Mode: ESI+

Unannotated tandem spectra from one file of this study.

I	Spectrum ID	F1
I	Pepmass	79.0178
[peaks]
{70.8752, 1.00}|{56.9652, 0.81}
{71.6906, 0.71}|{70.4989, 0.68}
{75.0851, 0.40}|{50.6164, 0.35}
{70.0024, 0.34}|{56.9002, 0.30}
{73.9107, 0.25}|{67.5101, 0.22}
{69.6871, 0.19}|{76.0174, 0.15}
{63.3853, 0.06}|{68.5522, 0.05}

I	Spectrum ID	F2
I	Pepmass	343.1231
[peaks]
{343.1227, 1.00}|{219.0714, 0.24}
{325.1126, 0.23}|{315.0680, 0.16}
{201.0602, 0.08}|{196.0907, 0.07}
{153.9090, 0.03}|{286.8027, 0.02}
{79.9009, 0.02}|{50.0109, 0.02}

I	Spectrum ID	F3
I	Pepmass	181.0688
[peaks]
{106.0368, 1.00}|{105.0335, 0.37}
{181.0709, 0.02}|{95.0492, 0.02}
{78.0421, 0.01}

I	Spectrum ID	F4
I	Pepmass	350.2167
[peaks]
{195.9971, 1.00}|{51.9811, 0.51}
{91.0626, 0.49}|{217.0411, 0.45}

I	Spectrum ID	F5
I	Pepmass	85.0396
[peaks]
{85.0395, 1.00}|{71.1860, 0.01}
{58.9454, 0.01}

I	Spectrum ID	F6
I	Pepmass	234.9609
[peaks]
{79.0055, 1.00}|{131.1329, 0.78}
{164.1917, 0.74}|{84.0109, 0.70}
{84.9838, 0.68}|{128.1109, 0.66}

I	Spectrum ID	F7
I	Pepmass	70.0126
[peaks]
{56.9651, 1.00}|{67.5100, 0.33}
{58.5049, 0.17}

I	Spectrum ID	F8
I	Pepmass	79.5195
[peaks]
{71.1456, 1.00}|{70.5293, 0.28}
{73.7272, 0.25}

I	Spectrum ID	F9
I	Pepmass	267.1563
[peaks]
{267.1565, 1.00}|{194.0817, 0.11}
{249.1440, 0.01}|{52.0518, 0.01}
{199.7977, 0.01}

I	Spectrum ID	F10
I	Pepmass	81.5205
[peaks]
{56.9650, 1.00}|{67.5100, 0.38}
{76.5150, 0.18}|{58.5048, 0.18}
{71.0292, 0.11}|{70.5160, 0.07}
{70.5612, 0.05}|{59.0636, 0.01}
{50.1841, 0.01}

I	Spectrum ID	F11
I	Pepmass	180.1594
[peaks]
{100.1026, 1.00}|{53.0566, 0.95}
{103.0336, 0.95}|{137.9877, 0.94}
{53.0496, 0.91}

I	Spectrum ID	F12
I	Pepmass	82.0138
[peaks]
{71.0290, 1.00}|{56.9650, 0.93}
{69.0348, 0.90}|{62.0241, 0.08}
{80.0337, 0.06}|{65.0142, 0.06}
{60.9007, 0.05}

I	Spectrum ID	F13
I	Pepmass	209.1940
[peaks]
{144.9606, 1.00}|{143.9647, 0.41}
{116.9658, 0.39}|{167.9764, 0.34}
{195.0702, 0.31}|{137.0684, 0.29}
{115.9704, 0.28}|{195.9975, 0.27}

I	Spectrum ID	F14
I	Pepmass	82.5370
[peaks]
{71.0292, 1.00}|{80.0344, 0.21}
{56.9650, 0.09}|{62.0239, 0.04}

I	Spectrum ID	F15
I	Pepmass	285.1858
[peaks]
{69.0132, 1.00}|{226.1127, 0.65}
{119.0492, 0.14}|{107.0102, 0.13}
{195.9975, 0.09}|{195.0702, 0.07}
{193.9895, 0.06}|{283.0081, 0.06}
{60.9909, 0.06}|{150.0565, 0.06}
{72.8944, 0.06}|{194.1170, 0.06}

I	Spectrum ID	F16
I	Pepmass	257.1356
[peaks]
{257.1356, 1.00}|{195.0704, 0.02}
{196.0611, 0.02}|{194.1174, 0.02}
{195.1218, 0.01}

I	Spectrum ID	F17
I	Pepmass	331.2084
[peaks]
{331.2089, 1.00}|{98.9843, 0.08}

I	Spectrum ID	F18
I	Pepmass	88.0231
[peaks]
{60.9577, 1.00}|{53.9758, 0.53}
{69.9707, 0.06}|{79.0065, 0.01}

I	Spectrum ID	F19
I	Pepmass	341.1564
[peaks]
{341.1567, 1.00}|{195.9966, 0.02}
{194.1169, 0.02}|{114.0911, 0.01}

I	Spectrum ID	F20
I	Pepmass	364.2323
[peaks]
{194.1184, 1.00}|{195.9976, 0.34}
{301.1622, 0.25}|{156.0832, 0.20}

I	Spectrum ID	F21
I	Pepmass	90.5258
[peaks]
{71.7386, 1.00}|{84.4182, 0.59}
{70.6990, 0.59}|{59.1470, 0.58}
{88.2919, 0.57}|{58.5050, 0.55}
{62.4505, 0.51}

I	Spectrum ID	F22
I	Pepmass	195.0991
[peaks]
{138.0665, 1.00}|{110.0712, 0.12}
{70.9164, 0.02}|{62.0047, 0.02}

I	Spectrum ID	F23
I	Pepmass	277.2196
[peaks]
{99.0440, 1.00}|{277.2195, 0.27}
{218.1466, 0.07}|{71.0492, 0.03}
{194.1176, 0.02}|{195.9964, 0.02}

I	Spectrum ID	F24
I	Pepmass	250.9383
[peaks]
{183.0983, 1.00}|{195.0999, 0.13}
{162.8829, 0.08}|{197.7718, 0.07}

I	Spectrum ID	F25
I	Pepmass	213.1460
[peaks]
{213.1463, 1.00}|{69.9858, 0.09}
{194.1174, 0.04}|{195.9965, 0.03}
{195.1040, 0.02}|{63.9604, 0.02}

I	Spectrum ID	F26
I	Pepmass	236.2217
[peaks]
{213.9231, 1.00}|{194.1183, 0.94}
{69.9873, 0.62}|{195.9958, 0.31}
{70.9338, 0.18}|{55.9348, 0.16}
{195.1036, 0.14}|{231.9337, 0.14}
{169.9330, 0.13}|{59.0883, 0.11}
{126.9841, 0.09}

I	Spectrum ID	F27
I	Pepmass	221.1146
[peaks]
{221.1144, 1.00}|{111.0802, 0.10}
{193.1576, 0.06}|{83.0857, 0.04}
{203.1793, 0.04}|{121.0640, 0.04}
{153.0909, 0.04}|{137.0950, 0.04}
{95.0845, 0.04}|{172.9772, 0.03}
{175.1477, 0.03}|{107.0855, 0.03}
{133.1004, 0.03}|{194.1161, 0.03}
{105.0688, 0.03}|{57.0701, 0.03}
{84.1131, 0.03}

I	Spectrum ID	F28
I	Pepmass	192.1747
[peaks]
{192.1747, 1.00}|{168.9775, 0.06}
{140.9822, 0.04}|{149.1198, 0.03}
{116.9657, 0.02}|{167.9772, 0.01}
{139.9822, 0.01}|{117.9662, 0.01}
{106.0650, 0.01}|{80.9452, 0.01}
{107.9600, 0.01}

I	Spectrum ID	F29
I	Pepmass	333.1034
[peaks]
{333.1036, 1.00}|{230.0461, 0.26}
{98.9842, 0.02}|{75.0262, 0.02}
{195.1490, 0.02}|{231.0516, 0.01}
{194.1171, 0.01}|{93.0367, 0.01}
{85.0283, 0.01}|{230.0701, 0.01}
{195.9966, 0.01}

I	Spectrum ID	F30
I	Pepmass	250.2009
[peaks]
{98.9840, 1.00}|{178.1587, 0.14}
{194.1179, 0.13}|{195.9966, 0.04}
{110.1045, 0.04}|{174.9921, 0.04}
{222.9604, 0.04}|{135.9995, 0.03}
